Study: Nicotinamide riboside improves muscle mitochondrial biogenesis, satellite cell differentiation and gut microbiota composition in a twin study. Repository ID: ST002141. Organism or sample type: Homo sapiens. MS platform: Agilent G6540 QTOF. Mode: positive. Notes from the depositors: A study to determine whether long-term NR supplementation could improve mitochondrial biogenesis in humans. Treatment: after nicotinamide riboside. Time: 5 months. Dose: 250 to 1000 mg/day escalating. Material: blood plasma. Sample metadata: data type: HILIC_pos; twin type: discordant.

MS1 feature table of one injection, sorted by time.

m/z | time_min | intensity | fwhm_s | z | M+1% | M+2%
672.530 | 2.81 | 5.1e2 | 14 | - | - | -
237.235 | 2.81 | 4.8e2 | 8 | - | - | -
300.198 | 2.81 | 4.3e2 | 4 | - | - | -
566.566 | 2.81 | 4.0e2 | 4 | - | - | -
227.175 | 2.82 | 1.3e3 | 40 | - | - | -
359.124 | 2.82 | 8.1e2 | 9 | - | - | -
164.129 | 2.82 | 7.9e2 | 4 | - | - | -
193.142 | 2.82 | 5.1e2 | 9 | - | - | -
358.096 | 2.82 | 4.9e2 | 7 | - | - | -
283.175 | 2.82 | 4.0e2 | 12 | - | - | -
115.086 | 2.82 | 3.8e2 | 9 | - | - | -
155.118 | 2.82 | 3.7e2 | 9 | - | - | -
909.547 | 2.83 | 2.1e3 | 6 | 1 | 53 | 31
351.331 | 2.83 | 8.9e2 | 9 | - | - | -
931.526 | 2.83 | 8.7e2 | 6 | 1 | 56 | -
887.564 | 2.83 | 8.6e2 | 6 | 1 | 64 | -
312.160 | 2.83 | 5.4e2 | 11 | - | - | -
280.239 | 2.83 | 5.0e2 | 4 | - | - | -
105.043 | 2.83 | 4.1e2 | 5 | - | - | -
181.168 | 2.83 | 3.8e2 | 5 | - | - | -
158.118 | 2.84 | 1.3e3 | 6 | - | - | -
234.222 | 2.84 | 6.6e2 | 15 | - | - | -
625.518 | 2.84 | 6.2e2 | 8 | 1 | 46 | -
203.064 | 2.85 | 8.5e2 | 33 | - | - | -
263.110 | 2.85 | 7.4e2 | 4 | - | - | -
226.180 | 2.85 | 6.6e2 | 6 | - | - | -
385.350 | 2.85 | 5.1e2 | 13 | - | - | -
174.125 | 2.85 | 4.4e2 | 34 | - | - | -
746.566 | 2.85 | 4.3e2 | 15 | - | - | -
541.449 | 2.86 | 7.0e2 | 12 | - | - | -
289.293 | 2.86 | 6.5e2 | 29 | - | - | -
173.128 | 2.86 | 5.7e2 | 10 | - | - | -
365.346 | 2.86 | 5.5e2 | 5 | - | - | -
396.356 | 2.86 | 5.1e2 | 12 | - | - | -
703.532 | 2.86 | 5.0e2 | 7 | - | - | -
520.335 | 2.86 | 4.9e2 | 6 | - | - | -
111.091 | 2.86 | 4.2e2 | 23 | - | - | -
344.229 | 2.86 | 4.1e2 | 6 | - | - | -
472.374 | 2.86 | 4.1e2 | 7 | - | - | -
180.102 | 2.87 | 1.1e3 | 6 | - | - | -
386.126 | 2.87 | 3.7e2 | 16 | - | - | -
208.132 | 2.88 | 4.6e2 | 10 | - | - | -
601.471 | 2.88 | 4.6e2 | 56 | - | - | -
377.326 | 2.89 | 1.2e3 | 30 | - | - | -
378.324 | 2.89 | 7.7e2 | 38 | - | - | -
172.132 | 2.89 | 3.7e2 | 8 | - | - | -
571.461 | 2.90 | 9.3e2 | 39 | - | - | -
336.315 | 2.91 | 1.0e3 | 9 | - | - | -
206.190 | 2.92 | 4.6e2 | 12 | - | - | -
675.676 | 2.92 | 4.4e2 | 38 | - | - | -
124.039 | 2.93 | 4.8e2 | 4 | - | - | -
166.086 | 2.93 | 4.2e2 | 4 | - | - | -
759.570 | 2.93 | 3.7e2 | 9 | - | - | -
226.158 | 2.94 | 1.3e3 | 9 | - | - | -
158.154 | 2.94 | 8.0e2 | 23 | - | - | -
114.091 | 2.94 | 6.8e2 | 6 | - | - | -
309.298 | 2.94 | 5.8e2 | 25 | - | - | -
145.133 | 2.94 | 5.3e2 | 5 | - | - | -
224.127 | 2.94 | 4.8e2 | 6 | - | - | -
250.180 | 2.94 | 4.7e2 | 4 | - | - | -
122.054 | 2.95 | 7.3e2 | 23 | - | - | -
881.515 | 2.95 | 6.9e2 | 5 | 1 | 65 | -
266.172 | 2.95 | 6.6e2 | 8 | - | - | -
181.134 | 2.95 | 5.7e2 | 17 | - | - | -
272.231 | 2.95 | 5.3e2 | 6 | - | - | -
277.199 | 2.95 | 4.7e2 | 6 | - | - | -
294.207 | 2.95 | 4.2e2 | 7 | - | - | -
185.165 | 2.95 | 4.1e2 | 17 | - | - | -
251.188 | 2.95 | 4.0e2 | 4 | - | - | -
708.505 | 2.95 | 3.9e2 | 6 | - | - | -
599.504 | 2.96 | 1.1e3 | 6 | - | - | -
213.141 | 2.96 | 7.7e2 | 11 | - | - | -
158.964 | 2.96 | 6.7e2 | 14 | - | - | -
319.284 | 2.96 | 4.3e2 | 21 | - | - | -
859.534 | 2.96 | 3.9e2 | 4 | - | - | -
141.102 | 2.96 | 3.9e2 | 18 | - | - | -
911.563 | 2.96 | 3.7e2 | 4 | - | - | -
565.564 | 2.97 | 6.7e2 | 7 | - | - | -
59.060 | 2.98 | 5.2e2 | 15 | - | - | -
365.343 | 2.98 | 4.4e2 | 9 | - | - | -
665.462 | 2.98 | 3.8e2 | 11 | - | - | -
541.453 | 2.99 | 6.5e2 | 13 | - | - | -
585.480 | 2.99 | 4.6e2 | 5 | - | - | -
155.119 | 2.99 | 4.4e2 | 12 | - | - | -
153.138 | 2.99 | 4.1e2 | 9 | - | - | -
227.157 | 3.00 | 7.9e2 | 2 | - | - | -
229.199 | 3.00 | 5.3e2 | 12 | - | - | -
290.286 | 3.00 | 5.1e2 | 21 | - | - | -
276.196 | 3.01 | 1.0e3 | 23 | - | - | -
114.055 | 3.01 | 8.0e2 | 23 | - | - | -
195.184 | 3.01 | 6.1e2 | 15 | - | - | -
214.181 | 3.01 | 3.9e2 | 9 | - | - | -
439.382 | 3.02 | 1.4e3 | 34 | - | - | -
158.068 | 3.02 | 7.4e2 | 4 | - | - | -
197.129 | 3.02 | 6.6e2 | 6 | - | - | -
283.180 | 3.02 | 4.0e2 | 5 | - | - | -
382.380 | 3.03 | 1.1e3 | 3 | - | - | -
358.091 | 3.03 | 6.9e2 | 12 | - | - | -
168.123 | 3.03 | 6.0e2 | 8 | - | - | -
257.223 | 3.03 | 5.9e2 | 7 | - | - | -
538.537 | 3.03 | 5.4e2 | 7 | - | - | -
272.234 | 3.03 | 5.2e2 | 14 | - | - | -
659.512 | 3.03 | 5.0e2 | 18 | - | - | -
199.180 | 3.03 | 4.1e2 | 15 | - | - | -
133.075 | 3.03 | 4.1e2 | 7 | - | - | -
226.162 | 3.04 | 1.2e3 | 4 | - | - | -
243.207 | 3.04 | 6.1e2 | 4 | - | - | -
237.232 | 3.04 | 5.4e2 | 21 | - | - | -
484.408 | 3.04 | 4.9e2 | 13 | - | - | -
172.098 | 3.04 | 4.9e2 | 10 | - | - | -
337.145 | 3.04 | 4.9e2 | 5 | - | - | -
354.337 | 3.04 | 4.6e2 | 14 | - | - | -
453.397 | 3.05 | 9.0e2 | 24 | - | - | -
358.094 | 3.05 | 5.6e2 | 14 | - | - | -
109.075 | 3.05 | 4.8e2 | 16 | - | - | -
265.116 | 3.05 | 4.6e2 | 10 | - | - | -
408.331 | 3.05 | 4.0e2 | 7 | - | - | -
428.337 | 3.06 | 9.2e2 | 15 | - | - | -
628.497 | 3.06 | 7.6e2 | 24 | - | - | -
171.149 | 3.06 | 6.2e2 | 6 | - | - | -
340.352 | 3.06 | 4.4e2 | 9 | - | - | -
306.278 | 3.06 | 4.0e2 | 9 | - | - | -
760.581 | 3.06 | 3.7e2 | 18 | - | - | -
520.335 | 3.06 | 3.7e2 | 9 | - | - | -
336.318 | 3.08 | 1.0e3 | 13 | - | - | -
565.569 | 3.08 | 7.2e2 | 9 | 1 | 51 | -
359.129 | 3.08 | 6.3e2 | 7 | - | - | -
378.328 | 3.08 | 5.6e2 | 11 | - | - | -
250.179 | 3.08 | 4.7e2 | 9 | - | - | -
288.227 | 3.08 | 4.3e2 | 6 | - | - | -
105.042 | 3.08 | 4.2e2 | 11 | - | - | -
231.171 | 3.09 | 9.4e2 | 6 | - | - | -
422.351 | 3.09 | 4.0e2 | 4 | - | - | -
213.196 | 3.10 | 5.3e2 | 14 | - | - | -
407.335 | 3.10 | 3.7e2 | 5 | - | - | -
601.517 | 3.11 | 5.3e2 | 7 | - | - | -
119.089 | 3.11 | 5.0e2 | 21 | - | - | -
171.147 | 3.11 | 4.9e2 | 4 | - | - | -
421.352 | 3.11 | 3.9e2 | 9 | - | - | -
603.535 | 3.12 | 1.0e3 | 6 | 1 | 47 | -
282.281 | 3.12 | 6.8e2 | 18 | - | - | -
885.547 | 3.12 | 5.3e2 | 5 | - | - | -
312.157 | 3.12 | 5.1e2 | 11 | - | - | -
89.059 | 3.12 | 4.3e2 | 10 | - | - | -
385.353 | 3.12 | 3.9e2 | 7 | - | - | -
336.312 | 3.13 | 8.8e2 | 14 | - | - | -
628.503 | 3.13 | 6.2e2 | 9 | 1 | 56 | -
498.400 | 3.13 | 5.7e2 | 5 | - | - | -
131.162 | 3.13 | 5.4e2 | 9 | - | - | -
86.909 | 3.14 | 1.4e3 | 4 | - | - | -
537.535 | 3.14 | 1.0e3 | 22 | - | - | -
337.142 | 3.14 | 6.4e2 | 18 | - | - | -
262.253 | 3.14 | 5.2e2 | 13 | - | - | -
243.135 | 3.14 | 4.9e2 | 8 | - | - | -
409.372 | 3.15 | 8.5e2 | 18 | - | - | -
125.937 | 3.15 | 7.5e2 | 6 | - | - | -
665.457 | 3.15 | 5.2e2 | 10 | - | - | -
541.449 | 3.16 | 6.5e2 | 16 | - | - | -
658.511 | 3.17 | 8.4e2 | 23 | - | - | -
322.285 | 3.17 | 7.0e2 | 11 | - | - | -
242.222 | 3.17 | 5.8e2 | 9 | - | - | -
675.676 | 3.17 | 4.3e2 | 8 | - | - | -
513.418 | 3.18 | 8.7e2 | 16 | - | - | -
222.114 | 3.18 | 5.2e2 | 9 | - | - | -
385.349 | 3.18 | 4.3e2 | 7 | - | - | -
114.091 | 3.18 | 3.7e2 | 6 | - | - | -
244.191 | 3.19 | 1.2e3 | 6 | - | - | -
359.121 | 3.19 | 6.5e2 | 6 | - | - | -
193.143 | 3.19 | 6.3e2 | 5 | - | - | -
347.315 | 3.19 | 5.3e2 | 15 | - | - | -
408.330 | 3.19 | 4.1e2 | 8 | - | - | -
378.320 | 3.20 | 6.2e2 | 4 | - | - | -
688.518 | 3.20 | 4.6e2 | 5 | - | - | -
428.387 | 3.21 | 5.2e2 | 5 | - | - | -
213.142 | 3.21 | 5.2e2 | 4 | - | - | -
229.197 | 3.21 | 4.9e2 | 11 | - | - | -
440.381 | 3.21 | 4.2e2 | 7 | - | - | -
166.121 | 3.21 | 4.0e2 | 5 | - | - | -
312.326 | 3.22 | 1.1e3 | 26 | - | - | -
575.502 | 3.22 | 7.5e2 | 4 | - | - | -
226.106 | 3.22 | 5.6e2 | 3 | - | - | -
234.220 | 3.22 | 4.7e2 | 12 | - | - | -
144.102 | 3.23 | 1.6e3 | 5 | - | - | -
672.524 | 3.23 | 5.2e2 | 21 | - | - | -
679.511 | 3.23 | 4.7e2 | 15 | - | - | -
181.132 | 3.23 | 4.3e2 | 13 | - | - | -
60.080 | 3.24 | 4.7e2 | 6 | - | - | -
585.475 | 3.24 | 4.5e2 | 15 | - | - | -
396.357 | 3.24 | 4.3e2 | 3 | - | - | -
227.173 | 3.25 | 1.1e3 | 6 | - | - | -
289.292 | 3.25 | 5.0e2 | 10 | - | - | -
262.254 | 3.25 | 4.9e2 | 4 | - | - | -
243.287 | 3.26 | 1.1e3 | 7 | - | - | -
190.912 | 3.26 | 9.2e2 | 3 | - | - | -
358.835 | 3.27 | 1.2e3 | 2 | - | - | -
701.408 | 3.27 | 9.9e2 | 6 | 1 | 53 | -
281.091 | 3.27 | 9.2e2 | 4 | - | - | -
466.292 | 3.27 | 6.8e2 | 6 | - | - | -
227.156 | 3.27 | 6.2e2 | 4 | - | - | -
230.185 | 3.27 | 5.8e2 | 5 | - | - | -
